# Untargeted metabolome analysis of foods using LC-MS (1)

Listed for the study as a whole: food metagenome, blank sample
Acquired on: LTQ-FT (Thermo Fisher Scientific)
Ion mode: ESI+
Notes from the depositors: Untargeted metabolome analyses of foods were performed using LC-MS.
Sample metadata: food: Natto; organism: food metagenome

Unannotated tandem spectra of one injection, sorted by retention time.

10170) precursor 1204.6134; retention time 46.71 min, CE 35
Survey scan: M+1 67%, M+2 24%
675.318 Th, 3
687.293 Th, 2
689.316 Th, 2
774.214 Th, 9
788.461 Th, 2
802.357 Th, 5
871.451 Th, 3
885.432 Th, 2
887.279 Th, 35
901.320 Th, 3
903.474 Th, 2
905.386 Th, 16
919.453 Th, 3
973.431 Th, 3
982.497 Th, 4
990.389 Th, 5
1000.385 Th, 68
1018.415 Th, 100

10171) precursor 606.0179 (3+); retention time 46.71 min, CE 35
245.186 Th, 2
279.131 Th, 2
280.242 Th, 2
344.259 Th, 2
475.249 Th, 4
524.768 Th, 16
562.473 Th, 95
587.314 Th, 8
588.340 Th, 7
680.591 Th, 2
730.139 Th, 3
731.535 Th, 3
736.940 Th, 15
737.590 Th, 5
786.633 Th, 100
843.173 Th, 70
1764.659 Th, 5
1769.762 Th, 2

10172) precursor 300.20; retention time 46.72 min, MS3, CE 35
140.973 Th, 20
168.958 Th, 100
187.124 Th, 3
203.154 Th, 10
253.592 Th, 1
282.186 Th, 11

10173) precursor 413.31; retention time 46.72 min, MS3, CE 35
132.181 Th, 4
157.139 Th, 5
168.838 Th, 8
183.044 Th, 9
184.993 Th, 7
203.262 Th, 11
211.061 Th, 57
282.123 Th, 58
300.280 Th, 100
307.290 Th, 5
310.176 Th, 5
367.368 Th, 27
395.195 Th, 32

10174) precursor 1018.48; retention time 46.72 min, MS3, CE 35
459.302 Th, 7
473.368 Th, 6
572.342 Th, 6
574.062 Th, 5
657.314 Th, 10
687.319 Th, 9
772.308 Th, 10
774.249 Th, 8
788.299 Th, 7
804.261 Th, 6
869.066 Th, 7
885.463 Th, 6
887.394 Th, 25
901.439 Th, 17
903.443 Th, 10
973.494 Th, 6
990.481 Th, 10
1000.423 Th, 100

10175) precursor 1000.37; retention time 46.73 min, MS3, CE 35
428.420 Th, 5
459.377 Th, 6
623.522 Th, 8
641.366 Th, 6
655.631 Th, 8
657.609 Th, 9
746.229 Th, 6
756.451 Th, 15
770.442 Th, 15
774.283 Th, 22
788.026 Th, 6
869.521 Th, 15
883.445 Th, 11
887.374 Th, 100
954.980 Th, 6
964.735 Th, 7
972.522 Th, 17
982.399 Th, 34

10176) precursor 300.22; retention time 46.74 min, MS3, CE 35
140.951 Th, 15
169.033 Th, 100
187.158 Th, 3
202.991 Th, 6
237.113 Th, 1
282.143 Th, 13

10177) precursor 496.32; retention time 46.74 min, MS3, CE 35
282.245 Th, 5
300.104 Th, 1
328.178 Th, 2
365.200 Th, 7
383.412 Th, 5
395.192 Th, 2
424.237 Th, 1
433.075 Th, 3
434.464 Th, 1
450.172 Th, 1
451.386 Th, 3
452.413 Th, 3
468.343 Th, 9
478.307 Th, 100

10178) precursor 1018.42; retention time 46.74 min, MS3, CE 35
572.379 Th, 17
641.324 Th, 9
657.199 Th, 10
659.364 Th, 9
673.438 Th, 12
687.394 Th, 7
770.299 Th, 9
772.472 Th, 8
774.360 Th, 10
788.332 Th, 10
804.412 Th, 6
885.454 Th, 6
887.221 Th, 21
901.316 Th, 9
903.502 Th, 10
905.382 Th, 6
982.367 Th, 10
1000.537 Th, 100

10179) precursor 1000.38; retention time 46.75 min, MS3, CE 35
528.171 Th, 6
572.386 Th, 4
675.219 Th, 9
687.387 Th, 8
736.399 Th, 6
756.372 Th, 14
770.424 Th, 7
774.195 Th, 33
788.424 Th, 5
800.259 Th, 4
869.386 Th, 9
870.429 Th, 4
887.392 Th, 100
901.458 Th, 11
955.363 Th, 10
964.466 Th, 5
972.717 Th, 13
982.469 Th, 42

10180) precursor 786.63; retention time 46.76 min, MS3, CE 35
587.468 Th, 2
616.957 Th, 6
623.847 Th, 5
648.386 Th, 3
664.400 Th, 3
673.397 Th, 36
680.405 Th, 13
705.218 Th, 4
714.309 Th, 2
715.480 Th, 6
720.894 Th, 6
730.002 Th, 100
730.638 Th, 24
737.092 Th, 26
744.449 Th, 3
764.022 Th, 5
772.857 Th, 3
777.827 Th, 2

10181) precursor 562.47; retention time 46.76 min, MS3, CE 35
233.193 Th, 1
276.999 Th, 2
455.061 Th, 1
491.488 Th, 6
524.714 Th, 100
525.711 Th, 6
526.503 Th, 5
527.381 Th, 2
529.057 Th, 4
531.738 Th, 3
534.078 Th, 2
546.696 Th, 4

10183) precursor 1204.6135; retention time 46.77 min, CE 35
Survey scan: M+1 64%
675.272 Th, 3
687.399 Th, 2
689.400 Th, 3
774.229 Th, 10
788.182 Th, 3
802.319 Th, 6
871.365 Th, 3
886.729 Th, 2
887.365 Th, 38
901.328 Th, 5
903.413 Th, 2
905.372 Th, 16
919.336 Th, 3
973.399 Th, 2
982.520 Th, 4
990.442 Th, 4
1000.358 Th, 59
1018.404 Th, 100

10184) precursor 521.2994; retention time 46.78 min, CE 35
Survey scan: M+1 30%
215.129 Th, 3
227.186 Th, 2
233.054 Th, 2
243.063 Th, 22
261.053 Th, 1
277.133 Th, 2
278.186 Th, 2
279.162 Th, 100
295.240 Th, 28
345.212 Th, 9
355.066 Th, 2
356.133 Th, 1
372.242 Th, 1
390.128 Th, 68
408.238 Th, 3
475.301 Th, 8
503.207 Th, 45

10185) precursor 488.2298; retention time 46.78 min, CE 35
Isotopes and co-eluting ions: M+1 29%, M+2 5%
345.199 Th, 5
356.277 Th, 2
373.105 Th, 100
471.286 Th, 2

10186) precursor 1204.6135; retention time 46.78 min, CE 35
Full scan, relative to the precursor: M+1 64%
675.305 Th, 2
687.259 Th, 2
689.426 Th, 2
774.221 Th, 10
788.308 Th, 3
802.346 Th, 6
871.378 Th, 2
887.278 Th, 34
901.347 Th, 3
905.376 Th, 16
919.391 Th, 3
973.450 Th, 3
982.404 Th, 5
990.455 Th, 4
1000.379 Th, 63
1001.440 Th, 2
1018.387 Th, 100
1019.483 Th, 4

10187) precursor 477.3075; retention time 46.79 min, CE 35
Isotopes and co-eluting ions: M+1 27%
165.983 Th, 4
185.113 Th, 6
213.113 Th, 40
217.145 Th, 1
231.151 Th, 6
247.154 Th, 5
261.208 Th, 1
265.126 Th, 98
267.212 Th, 25
301.065 Th, 3
312.214 Th, 100
315.017 Th, 1
346.166 Th, 9
360.097 Th, 10
364.219 Th, 2
431.183 Th, 3
459.307 Th, 16

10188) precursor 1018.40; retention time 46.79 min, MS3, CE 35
459.283 Th, 5
572.390 Th, 13
655.687 Th, 6
657.139 Th, 10
675.063 Th, 7
687.084 Th, 7
689.239 Th, 5
774.433 Th, 18
788.416 Th, 8
806.464 Th, 6
860.279 Th, 5
883.522 Th, 7
887.508 Th, 24
901.329 Th, 14
903.614 Th, 14
919.549 Th, 8
982.562 Th, 9
1000.528 Th, 100

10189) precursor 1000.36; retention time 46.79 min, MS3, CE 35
362.341 Th, 8
457.108 Th, 9
513.100 Th, 13
641.187 Th, 17
659.516 Th, 8
754.662 Th, 7
756.419 Th, 9
764.452 Th, 13
770.472 Th, 10
774.422 Th, 9
788.317 Th, 8
807.777 Th, 13
835.091 Th, 9
883.719 Th, 8
887.355 Th, 100
964.609 Th, 20
972.516 Th, 19
982.516 Th, 58

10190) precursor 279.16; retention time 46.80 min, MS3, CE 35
120.015 Th, 100
131.984 Th, 4
233.155 Th, 30
261.151 Th, 13
262.037 Th, 4

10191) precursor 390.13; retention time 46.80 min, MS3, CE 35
119.978 Th, 3
136.042 Th, 1
198.975 Th, 1
215.064 Th, 2
227.095 Th, 5
243.027 Th, 100
260.828 Th, 2
277.171 Th, 4
345.164 Th, 66
361.788 Th, 2
371.681 Th, 1
372.296 Th, 4

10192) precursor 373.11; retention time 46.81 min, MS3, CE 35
159.060 Th, 8
214.058 Th, 18
241.815 Th, 1
244.198 Th, 2
328.195 Th, 2
345.252 Th, 63
356.205 Th, 100

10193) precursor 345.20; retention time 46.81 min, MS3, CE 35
202.103 Th, 4
214.176 Th, 100
228.309 Th, 6
273.125 Th, 2
311.506 Th, 1
328.235 Th, 8

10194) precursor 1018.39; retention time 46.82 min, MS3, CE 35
528.116 Th, 7
572.277 Th, 13
657.241 Th, 10
673.288 Th, 10
675.268 Th, 7
687.399 Th, 10
754.261 Th, 7
772.273 Th, 13
774.262 Th, 13
788.349 Th, 7
885.425 Th, 9
887.314 Th, 25
901.369 Th, 13
903.514 Th, 12
905.250 Th, 8
919.463 Th, 7
982.526 Th, 10
1000.454 Th, 100

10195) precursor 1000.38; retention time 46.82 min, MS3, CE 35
542.317 Th, 4
641.209 Th, 6
657.404 Th, 8
675.293 Th, 8
738.134 Th, 5
756.329 Th, 5
774.293 Th, 23
788.280 Th, 5
853.677 Th, 4
859.248 Th, 6
869.413 Th, 8
883.304 Th, 7
887.291 Th, 100
901.487 Th, 13
955.395 Th, 6
972.414 Th, 5
982.374 Th, 33
983.529 Th, 8

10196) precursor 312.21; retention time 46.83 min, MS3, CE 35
184.948 Th, 3
213.085 Th, 100
267.155 Th, 75
283.919 Th, 1

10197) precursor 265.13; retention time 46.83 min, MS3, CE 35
120.004 Th, 7
166.001 Th, 100
236.739 Th, 3
246.640 Th, 2
247.297 Th, 5

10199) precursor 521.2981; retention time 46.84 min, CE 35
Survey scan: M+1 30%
215.101 Th, 2
227.123 Th, 1
233.112 Th, 2
243.103 Th, 23
261.077 Th, 2
279.143 Th, 100
295.235 Th, 12
345.166 Th, 9
356.089 Th, 1
372.209 Th, 2
390.121 Th, 60
408.166 Th, 4
475.312 Th, 8
502.655 Th, 6
503.341 Th, 33
511.994 Th, 1

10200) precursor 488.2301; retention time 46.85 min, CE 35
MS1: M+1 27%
214.137 Th, 1
345.246 Th, 4
356.179 Th, 2
373.108 Th, 100
471.309 Th, 2

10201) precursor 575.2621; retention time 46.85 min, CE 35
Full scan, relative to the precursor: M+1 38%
274.136 Th, 5
285.090 Th, 8
302.163 Th, 26
343.158 Th, 2
415.282 Th, 8
432.345 Th, 1
460.093 Th, 100
556.338 Th, 1
557.281 Th, 2
